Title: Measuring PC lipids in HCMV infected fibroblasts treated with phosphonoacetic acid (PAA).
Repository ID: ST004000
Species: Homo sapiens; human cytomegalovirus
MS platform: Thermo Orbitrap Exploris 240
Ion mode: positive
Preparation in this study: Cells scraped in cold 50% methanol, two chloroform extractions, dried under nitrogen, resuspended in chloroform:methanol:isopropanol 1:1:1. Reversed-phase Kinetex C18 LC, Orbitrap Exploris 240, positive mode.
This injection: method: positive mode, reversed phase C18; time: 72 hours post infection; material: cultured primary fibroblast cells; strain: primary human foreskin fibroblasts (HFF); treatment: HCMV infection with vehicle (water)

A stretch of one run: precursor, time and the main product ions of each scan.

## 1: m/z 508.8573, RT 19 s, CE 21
strong (>30%): 202.0781
medium (5-30%): 75.1644 71.6147

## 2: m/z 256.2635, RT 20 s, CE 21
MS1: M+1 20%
strong (>30%): 256.2635
medium (5-30%): 202.0777 194.0093
weak (<5%): 203.0851 182.7891 116.8719

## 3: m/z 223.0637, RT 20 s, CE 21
strong (>30%): 223.0635 202.0775 149.0234
medium (5-30%): 207.0318 158.9434 152.1414 85.0786 76.1086 62.8994 60.9953 58.9714

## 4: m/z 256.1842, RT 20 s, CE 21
strong (>30%): 256.1842
medium (5-30%): 202.0779 194.0092
weak (<5%): 158.1877 154.8292 96.0272

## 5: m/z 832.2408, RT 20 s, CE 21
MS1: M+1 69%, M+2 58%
strong (>30%): 832.2402 355.0699
medium (5-30%): 299.0618 281.0517 221.0846 202.0777
weak (<5%): 595.7609 482.8174 429.0868 415.0363 389.3037 377.8069 240.2102 239.0954 228.1195 149.0448

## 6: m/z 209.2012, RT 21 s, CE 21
strong (>30%): 209.2012
medium (5-30%): 202.0778
weak (<5%): 166.0050 108.8754 81.0890 67.0677

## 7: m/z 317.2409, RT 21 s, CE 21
strong (>30%): 102.1278
medium (5-30%): 203.1764 189.0919 106.0587 74.0126

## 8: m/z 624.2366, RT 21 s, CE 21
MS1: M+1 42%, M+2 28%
strong (>30%): 624.2354 203.0856
medium (5-30%): 508.2041 425.9137 422.3495 239.0954 221.0845 141.9958 87.0071

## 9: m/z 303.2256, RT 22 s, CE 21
strong (>30%): 203.0856 102.1277
medium (5-30%): 248.0712 241.1703 137.8244 94.9226 66.8839 65.9043 60.9010 53.9670

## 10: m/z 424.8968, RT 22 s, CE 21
strong (>30%): 424.8966 202.0656 158.9637
medium (5-30%): 384.0478 288.9211 222.8848 158.9567 156.0637 127.9891 72.9791 58.0245

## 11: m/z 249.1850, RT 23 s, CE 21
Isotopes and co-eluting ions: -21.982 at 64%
strong (>30%): 249.1843
medium (5-30%): 122.8615 103.0645

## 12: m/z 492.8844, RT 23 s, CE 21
strong (>30%): 102.1277
medium (5-30%): 492.8841 479.2633 442.3360 403.2930 376.3544 300.8687 290.3618 158.9638 136.9722 124.0895 107.8513 72.9059 62.9109

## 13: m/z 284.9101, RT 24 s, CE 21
strong (>30%): 203.0853 80.9480
medium (5-30%): 171.0323 142.1615 126.0343 90.9083

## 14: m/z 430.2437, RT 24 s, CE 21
strong (>30%): 430.2451 158.9640
medium (5-30%): 256.1715 102.8933 86.0671

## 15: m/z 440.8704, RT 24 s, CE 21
strong (>30%): 203.0859
medium (5-30%): 350.9873 333.5681 100.5480 80.0979 59.1498 56.7179

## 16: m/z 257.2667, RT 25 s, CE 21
strong (>30%): 257.2669
medium (5-30%): 202.0653 196.8284 151.8940 108.8962 87.8859

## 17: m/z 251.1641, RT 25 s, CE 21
strong (>30%): 251.1635 203.0857
medium (5-30%): 215.8329 186.1985 160.8716 98.9837 70.0735 66.0047 61.8964

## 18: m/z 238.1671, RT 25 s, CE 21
strong (>30%): 238.1671
medium (5-30%): 132.0889 131.0858 90.9973 58.0774

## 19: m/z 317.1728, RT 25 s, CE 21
strong (>30%): 317.1722 299.1627 102.1279
medium (5-30%): 309.2987 148.8934

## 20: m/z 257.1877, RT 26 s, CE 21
strong (>30%): 257.1875 203.0852
medium (5-30%): 216.0769 159.8511 136.9917 118.9038 94.9412 65.9141

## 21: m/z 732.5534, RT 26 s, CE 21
strong (>30%): 203.0858
medium (5-30%): 732.5543 442.9141 185.3954 82.1904

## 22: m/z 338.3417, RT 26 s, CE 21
strong (>30%): 338.3419 203.0855
medium (5-30%): 267.0802 146.8772 110.0635

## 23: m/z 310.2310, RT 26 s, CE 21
strong (>30%): 310.2305 207.1855
medium (5-30%): 252.1191 211.2366 119.8940 109.9064 86.0590 55.9304

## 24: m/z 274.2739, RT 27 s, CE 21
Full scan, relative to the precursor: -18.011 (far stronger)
strong (>30%): 274.2743 203.0853
medium (5-30%): 190.6830 164.8435 93.4375 76.3927 74.3663 74.1359 69.2563

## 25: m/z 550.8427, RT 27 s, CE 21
strong (>30%): 379.9330 227.1382 128.1429 99.0989 93.0366 80.9478

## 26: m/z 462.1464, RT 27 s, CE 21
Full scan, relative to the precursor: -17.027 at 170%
strong (>30%): 356.7822 241.9728 172.9695 86.0602 64.8868

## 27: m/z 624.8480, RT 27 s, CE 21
strong (>30%): 203.0862
medium (5-30%): 565.0092 490.6597 483.5608 221.8815 221.0848 218.1222 158.8788 139.9852 76.9408

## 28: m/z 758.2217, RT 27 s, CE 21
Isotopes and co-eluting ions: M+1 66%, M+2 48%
strong (>30%): 758.2213 299.0618
medium (5-30%): 503.1081 429.0885 415.0367 359.0283 355.0701 341.0184 281.0507 225.0430 221.0846 203.0850 149.0449
weak (<5%): 344.9765 279.0400 239.0954 97.1034

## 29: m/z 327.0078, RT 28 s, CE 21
strong (>30%): 203.0850
medium (5-30%): 316.9283 252.8298 93.1145

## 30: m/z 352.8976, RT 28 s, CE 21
strong (>30%): 203.0855
medium (5-30%): 145.8356 107.8703 72.9557 63.0016
